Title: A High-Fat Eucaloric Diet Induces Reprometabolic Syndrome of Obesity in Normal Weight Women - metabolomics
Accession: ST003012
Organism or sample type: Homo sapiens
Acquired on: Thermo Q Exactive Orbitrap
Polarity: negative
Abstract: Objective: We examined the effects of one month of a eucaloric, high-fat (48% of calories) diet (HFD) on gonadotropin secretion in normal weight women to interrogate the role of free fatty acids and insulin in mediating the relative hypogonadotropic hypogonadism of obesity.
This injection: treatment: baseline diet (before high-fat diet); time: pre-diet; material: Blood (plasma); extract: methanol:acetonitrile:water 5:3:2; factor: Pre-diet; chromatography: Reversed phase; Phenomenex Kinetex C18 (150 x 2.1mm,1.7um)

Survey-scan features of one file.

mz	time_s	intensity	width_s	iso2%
112.026	78	1.0e4	10	-
185.118	78	9.4e3	14	-
169.025	78	9.3e3	11	-
218.852	78	8.4e3	5	-
171.077	78	7.3e3	5	-
90.008	78	2.3e4	16	-
109.003	78	1.9e4	44	-
275.881	78	1.6e4	31	-
147.920	78	8.1e3	7	-
72.992	79	1.4e5	12	-
232.979	79	6.0e4	42	-
115.014	79	5.4e4	39	-
141.984	79	5.3e4	44	-
142.025	79	2.3e4	33	-
136.014	79	1.7e4	37	-
269.983	79	1.1e4	5	-
176.046	79	9.5e3	25	-
185.056	79	9.2e3	7	-
147.040	79	9.1e3	7	-
186.051	79	9.1e3	4	-
276.879	79	8.9e3	8	-
169.086	79	8.5e3	8	-
207.051	79	8.3e3	8	-
105.029	79	8.1e3	8	-
200.067	79	7.5e3	5	-
162.019	79	7.4e3	3	-
116.971	79	7.3e3	3	-
95.979	79	1.8e5	44	-
96.976	79	1.1e5	29	-
116.923	79	5.6e4	43	-
96.983	79	3.4e4	44	-
149.936	79	2.1e4	38	-
136.935	79	1.5e4	28	-
128.009	79	1.1e4	9	-
172.949	79	9.8e3	6	-
113.925	79	7.7e3	5	-
273.883	80	1.5e4	41	-
83.026	80	1.2e4	4	-
78.965	80	8.9e3	9	-
118.926	81	2.2e5	32	-
116.931	81	4.1e4	14	-
151.025	82	8.3e3	11	-
274.897	82	7.8e3	3	-
272.883	82	7.5e4	41	-
256.846	82	2.2e4	24	-
214.939	82	8.1e3	8	-
116.924	83	5.0e4	8	-
314.928	83	9.6e3	4	-
194.939	83	1.1e5	15	-
254.961	83	4.7e4	10	-
118.941	83	2.8e4	14	-
254.907	83	1.8e4	17	-
117.931	83	1.2e4	17	-
195.939	83	1.2e4	13	-
156.954	84	1.3e5	4	-
156.920	84	1.0e5	8	-
138.909	84	6.4e4	5	-
300.912	84	2.9e4	5	-
154.935	84	2.0e4	4	-
174.920	84	1.9e4	2	-
164.977	84	1.5e4	2	-
276.943	84	1.4e4	2	-
115.002	84	1.1e4	2	-
184.949	84	2.6e5	3	-
162.959	84	2.3e5	3	-
84.008	84	2.0e5	59	-
100.984	84	1.8e5	3	-
240.945	84	1.5e5	4	-
176.983	84	1.5e5	7	-
228.932	84	1.3e5	3	-
188.939	84	1.1e5	3	-
144.922	84	8.2e4	35	-
150.961	84	7.3e4	3	-
178.902	84	6.7e4	3	-
168.972	84	6.6e4	4	-
152.938	84	6.2e4	5	-
178.962	84	5.2e4	8	-
200.944	84	5.0e4	3	-
262.927	84	4.8e4	3	-
122.966	84	4.6e4	3	-
198.965	84	4.5e4	3	-
294.904	84	4.4e4	2	-
112.003	84	4.1e4	35	-
180.925	84	4.0e4	3	-
182.988	84	3.8e4	3	-
166.956	84	3.6e4	3	-
222.927	84	3.4e4	3	-
244.875	84	3.1e4	3	-
270.943	84	2.9e4	2	-
116.961	84	2.8e4	10	-
234.932	84	2.8e4	3	-
220.913	84	2.6e4	3	-
164.956	84	2.5e4	5	-
246.898	84	2.3e4	2	-
142.948	84	2.2e4	3	-
272.922	84	2.1e4	2	-
322.894	84	1.9e4	2	-
115.002	84	1.9e4	12	-
400.871	84	1.8e4	2	-
136.969	84	1.8e4	4	-
200.910	84	1.8e4	4	-
242.942	84	1.7e4	4	-
118.950	84	1.7e4	3	-
157.024	84	1.7e4	34	-
185.949	84	1.6e4	2	-
155.070	84	1.6e4	46	-
154.025	84	1.5e4	37	-
157.920	84	1.3e4	3	-
110.969	84	1.2e4	3	-
234.898	84	1.1e4	15	-
164.947	84	1.1e4	6	-
157.954	84	1.0e4	4	-
256.927	84	1.2e5	3	-
206.897	84	1.2e5	3	-
230.955	84	1.2e5	4	-
102.955	84	1.2e5	7	-
232.925	84	7.1e4	41	-
204.970	84	6.5e4	3	-
163.967	84	5.4e4	4	-
272.958	84	4.7e4	3	-
144.974	84	4.4e4	3	-
296.919	84	4.3e4	3	-
208.921	84	3.5e4	3	-
308.933	84	3.4e4	3	-
224.942	84	3.3e4	3	-
246.890	84	2.5e4	4	-
230.947	84	2.1e4	2	-
124.982	84	1.7e4	3	-
202.960	84	1.6e4	3	-
322.949	84	1.5e4	3	-
390.882	84	1.4e4	3	-
207.898	84	1.3e4	2	-
217.966	84	1.3e4	3	-
368.901	84	1.2e4	3	-
241.945	84	1.1e4	7	-
124.002	84	1.1e4	10	-
258.943	85	2.3e5	3	-
324.915	85	1.0e5	3	-
252.937	85	4.5e4	4	-
330.915	85	3.1e4	3	-
364.907	85	2.3e4	3	-
186.929	85	2.2e4	3	-
338.930	85	2.0e4	3	-
276.909	85	2.0e4	3	-
246.945	85	1.2e4	2	-
232.965	85	1.1e5	5	-
392.902	85	6.0e4	3	-
340.946	85	3.5e4	4	-
248.914	85	1.5e4	3	-
376.921	85	1.5e4	3	-
326.930	86	1.7e5	4	-
184.915	86	8.2e4	5	-
460.890	86	4.3e4	3	-
342.873	86	3.9e4	4	-
112.989	86	3.4e4	1	-
398.903	86	2.6e4	4	-
320.925	86	2.2e4	3	-
140.979	86	2.0e4	6	-
344.896	86	1.8e4	3	-
432.894	86	1.7e4	2	-
278.924	86	1.7e4	3	-
170.943	86	1.4e4	4	-
474.905	86	1.2e4	2	-
314.878	86	1.0e4	2	-
394.918	86	1.2e5	4	-
128.979	86	1.1e5	5	-
300.953	86	1.1e5	6	-
274.886	86	5.0e4	5	-
104.952	86	4.1e4	8	-
129.975	86	3.3e4	5	-
244.971	86	3.0e4	8	-
238.932	86	2.6e4	5	-
568.870	86	2.3e4	2	-
500.882	86	2.0e4	2	-
366.931	86	1.8e4	6	-
252.904	86	1.8e4	4	-
542.892	86	1.2e4	2	-
528.877	87	4.8e4	3	-
229.019	87	3.4e4	3	-
298.943	87	3.3e4	6	-
410.861	87	1.9e4	4	-
320.891	87	1.7e4	3	-
158.006	87	1.5e4	4	-
398.930	87	1.3e4	4	-
131.035	87	1.1e4	10	-
462.905	87	9.8e4	4	-
732.840	87	3.3e4	3	-
234.924	87	2.0e4	5	-
302.969	87	3.3e5	6	-
422.913	87	3.0e5	4	-
490.900	87	2.8e5	4	-
424.928	87	2.2e5	3	-
370.956	87	2.1e5	6	-
558.888	87	2.1e5	4	-
368.941	87	1.6e5	6	-
436.928	87	1.6e5	5	-
520.910	87	1.5e5	5	-
626.875	87	1.4e5	4	-
438.944	87	1.2e5	5	-
694.863	87	9.7e4	4	-
530.893	87	9.3e4	3	-
598.880	87	8.1e4	3	-
492.917	87	5.9e4	4	-
171.001	87	5.9e4	5	-
596.865	87	5.5e4	3	-
762.851	87	4.7e4	3	-
126.995	87	4.5e4	2	-
666.868	87	4.3e4	3	-
544.908	87	4.2e4	5	-
476.921	87	4.0e4	4	-
664.853	87	3.8e4	3	-
408.933	87	3.6e4	5	-
141.010	87	3.4e4	3	-
318.953	87	3.2e4	6	-
158.990	87	3.2e4	6	-
800.827	87	3.0e4	2	-
466.891	87	2.6e4	3	-
610.879	87	2.6e4	3	-
306.919	87	2.4e4	4	-
193.072	87	2.2e4	38	-
543.882	87	2.2e4	2	-
534.878	87	2.1e4	4	-
440.902	87	2.0e4	3	-
509.889	87	1.9e4	3	-
166.011	87	1.6e4	4	-
574.882	87	1.4e4	2	-
504.916	88	1.7e5	5	-
572.903	88	1.4e5	5	-
612.896	88	4.5e4	4	-
506.932	88	4.2e4	5	-
574.862	88	3.9e4	5	-
656.888	88	3.1e4	4	-
680.883	88	2.9e4	4	-
434.918	88	2.6e4	5	-
748.869	88	2.3e4	3	-
636.857	88	2.0e4	2	-
734.855	88	1.9e4	3	-
565.895	88	1.9e4	2	-
652.871	88	1.8e4	3	-
524.895	88	1.7e4	3	-
330.943	88	1.4e4	4	-
263.972	88	1.3e4	4	-
331.959	88	1.2e4	4	-
112.981	89	1.0e5	12	-
452.923	89	3.0e5	5	6
640.891	89	1.2e5	4	-
588.898	89	9.4e4	5	-
452.959	89	8.5e4	5	-
506.874	89	4.3e4	7	-
372.915	89	3.4e4	6	-
438.886	89	3.0e4	5	-
858.869	89	2.6e4	5	-
710.836	89	2.2e4	4	-
814.843	89	2.1e4	3	-
162.066	89	2.0e4	20	-
521.914	89	1.6e4	3	-
490.937	89	1.4e4	4	-
534.926	90	2.8e5	4	-
234.981	90	2.5e5	9	-
316.984	90	2.0e5	8	-
616.930	90	1.7e5	5	-
100.998	90	1.6e5	1	-
602.914	90	1.6e5	4	-
384.972	90	1.3e5	6	-
331.967	90	1.1e5	8	-
518.931	90	1.1e5	5	-
708.879	90	1.0e5	4	-
586.919	90	8.8e4	6	-
450.944	90	8.1e4	6	-
654.907	90	7.9e4	4	-
722.895	90	7.8e4	3	-
382.956	90	7.7e4	7	-
684.919	90	7.3e4	3	-
776.867	90	6.9e4	4	-
790.882	90	6.6e4	3	-
670.903	90	6.3e4	3	-
642.848	90	4.5e4	3	-
736.910	90	4.5e4	4	-
724.850	90	4.1e4	3	-
520.890	90	3.8e4	4	-
752.907	90	3.6e4	3	-
804.897	90	3.6e4	5	-
792.838	90	3.4e4	2	-
314.969	90	3.4e4	9	-
656.863	90	3.3e4	5	-
94.003	90	3.3e4	11	-
844.853	90	3.3e4	2	-
588.877	90	3.3e4	5	-
872.885	90	2.8e4	4	-
520.947	90	2.8e4	3	-
462.950	90	2.7e4	7	-
531.901	90	2.4e4	3	-
604.873	90	2.4e4	3	-
746.857	90	2.3e4	3	-
104.017	90	1.8e4	34	-
558.924	90	1.7e4	3	-
516.921	90	1.7e4	2	-
398.987	90	9.4e4	7	-
141.009	90	7.2e4	5	-
548.942	90	2.8e5	5	-
600.935	90	6.9e4	5	-
464.959	90	4.8e4	7	-
448.934	90	2.8e4	5	-
686.874	90	2.7e4	4	-
182.977	90	2.4e4	7	-
806.853	90	2.3e4	3	-
151.062	90	1.8e4	8	-
135.055	90	1.4e4	2	-
530.936	90	1.4e4	3	-
532.947	91	6.4e4	6	-
399.955	91	4.9e4	7	-
780.937	91	3.6e4	4	-
766.921	91	3.6e4	4	-
631.949	91	3.0e4	5	-
332.968	91	3.0e4	8	-
116.971	91	2.2e4	6	-
246.981	91	2.0e4	11	-
326.975	91	1.8e4	6	-
317.988	91	1.3e4	4	-
116.053	92	1.8e4	21	-
114.038	92	2.2e4	39	-
644.961	92	2.1e5	5	-
712.950	92	8.5e4	4	-
726.965	92	7.5e4	5	-
698.934	92	7.4e4	4	-
740.980	92	7.1e4	4	-
682.938	92	5.0e4	6	-
614.950	92	4.8e4	5	-
808.967	92	3.8e4	3	-
754.995	92	3.6e4	4	-
818.912	92	3.4e4	4	-
628.966	92	3.0e4	2	-
701.023	92	3.0e4	4	-
794.953	92	3.0e4	4	-
696.953	92	2.9e4	4	-
196.992	92	2.5e4	6	-
766.898	92	2.2e4	4	-
778.956	92	1.7e4	3	-
576.973	93	3.4e5	6	-
562.957	93	3.1e5	6	-
590.989	93	3.1e5	5	-
181.009	93	3.0e5	7	-
166.993	93	2.7e5	12	-
630.945	93	2.2e5	5	-
537.017	93	2.2e5	5	-
658.977	93	2.1e5	5	-
129.004	93	2.0e5	8	-
605.005	93	1.9e5	5	-
469.029	93	1.7e5	4	-
127.005	93	1.5e5	8	-
672.992	93	1.5e5	4	-
113.980	93	1.5e5	10	-
127.004	93	1.3e5	8	-
646.919	93	1.3e5	6	-
141.010	93	1.3e5	3	-
112.988	93	1.1e5	8	-
687.008	93	8.9e4	4	-
619.020	93	8.0e4	4	-
632.903	93	7.4e4	8	-
700.891	93	6.2e4	2	-
668.923	93	6.1e4	4	-
728.924	93	5.8e4	7	-
546.963	93	5.1e4	5	-
714.908	93	4.7e4	5	-
396.972	93	4.5e4	6	-
82.002	93	4.5e4	6	-
126.961	93	4.2e4	9	-
534.905	93	4.1e4	8	-
750.925	93	3.9e4	5	-
796.909	93	3.8e4	5	-
199.069	93	3.6e4	10	-
124.000	93	3.5e4	8	-
140.970	93	3.4e4	7	-
112.952	93	3.2e4	7	-
738.867	93	3.1e4	7	-
478.975	93	3.1e4	5	-
621.982	93	3.0e4	3	-
822.983	93	2.7e4	3	-
661.939	93	2.7e4	4	-
764.941	93	2.7e4	5	-
312.959	93	2.6e4	11	-
560.978	93	2.3e4	3	-
73.015	93	2.2e4	48	-
902.874	93	1.9e4	3	-
380.946	93	1.9e4	7	-
98.043	93	1.9e4	3	-
784.984	93	1.8e4	2	-
132.029	93	1.7e4	6	-
160.051	93	1.7e4	6	-
688.966	94	1.0e5	5	-
551.033	94	6.2e4	4	-
756.954	94	5.4e4	4	-
770.969	94	3.7e4	4	-
538.020	94	3.1e4	4	-
824.941	94	2.6e4	5	-
647.924	94	2.1e4	3	-
838.956	94	1.8e4	3	-
834.887	94	1.6e4	3	-
620.978	94	1.2e5	5	-
552.991	94	1.1e5	4	-
